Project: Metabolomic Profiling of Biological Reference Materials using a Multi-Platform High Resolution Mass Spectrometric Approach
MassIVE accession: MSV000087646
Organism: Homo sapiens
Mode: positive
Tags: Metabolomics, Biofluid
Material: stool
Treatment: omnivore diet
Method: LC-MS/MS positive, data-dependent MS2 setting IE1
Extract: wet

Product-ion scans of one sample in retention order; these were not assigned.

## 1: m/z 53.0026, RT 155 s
53.003 999
53.039 125

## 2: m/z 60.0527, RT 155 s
54.006 6
60.053 999

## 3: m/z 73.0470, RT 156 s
55.055 874
56.058 999
57.058 81
58.061 189

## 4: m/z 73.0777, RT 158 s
55.055 716
56.058 999
57.058 70
58.061 191

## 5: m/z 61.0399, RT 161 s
61.011 248
61.029 163
61.040 999
61.084 9

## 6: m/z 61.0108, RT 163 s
61.011 458
61.029 131
61.040 999

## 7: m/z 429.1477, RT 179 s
98.984 79
208.953 79
218.826 74
226.068 455
233.267 77
293.974 88
310.004 72
337.086 124
355.099 427
373.109 406
393.114 291
411.124 999

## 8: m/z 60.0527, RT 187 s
54.006 9
60.053 999

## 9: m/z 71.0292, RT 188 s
53.002 74
53.039 75
54.034 51
55.935 90
56.965 96
57.845 56
58.998 247
59.521 999
60.022 121
62.024 105
63.060 65
68.527 515
71.029 719

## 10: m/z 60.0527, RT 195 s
60.045 898
60.053 999
60.081 615

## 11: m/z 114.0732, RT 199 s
68.050 47
72.081 50
72.937 999
73.047 51
90.948 647
91.057 262
108.958 168

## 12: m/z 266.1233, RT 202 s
116.966 63
122.071 52
123.075 82
142.982 116
156.997 278
159.013 61
185.029 110
189.032 82
197.029 197
199.044 433
241.091 999
243.107 508
266.125 48

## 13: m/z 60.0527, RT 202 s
54.006 10
60.053 999

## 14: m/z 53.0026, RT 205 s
50.015 8
51.023 23
53.003 999

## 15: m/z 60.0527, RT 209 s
52.052 7
54.006 15
60.053 999

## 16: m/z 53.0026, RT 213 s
50.015 9
51.023 25
53.003 999

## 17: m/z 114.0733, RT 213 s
72.081 73
72.937 999
73.047 72
90.948 614
91.057 300
108.958 159

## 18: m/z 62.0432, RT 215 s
53.947 25
56.078 35
59.522 43
62.043 999

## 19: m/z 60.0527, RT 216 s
54.006 9
60.053 999

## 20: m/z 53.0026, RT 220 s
50.015 10
51.023 24
53.003 999

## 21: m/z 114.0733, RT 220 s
72.081 72
72.937 999
73.047 61
90.948 642
91.057 300
108.958 159

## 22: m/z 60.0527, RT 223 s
56.935 8
60.053 999

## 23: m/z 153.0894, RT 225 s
110.035 999
128.045 237
136.014 72

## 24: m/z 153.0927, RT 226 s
55.029 43
110.035 999
128.045 218
136.014 72

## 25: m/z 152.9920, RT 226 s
110.035 999
128.045 241
136.014 75

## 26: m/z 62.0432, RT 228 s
55.286 29
55.563 26
59.521 32
62.043 999

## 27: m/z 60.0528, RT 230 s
54.006 9
60.053 999

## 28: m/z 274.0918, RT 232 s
81.034 169
84.045 69
99.044 190
117.055 409
130.050 999
142.050 44
210.076 133
228.087 200
238.071 42
256.082 53
274.090 546

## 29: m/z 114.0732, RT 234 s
68.050 45
72.081 63
72.937 999
73.047 69
90.948 617
91.057 318
108.958 159

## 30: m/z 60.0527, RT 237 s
54.006 9
60.053 999
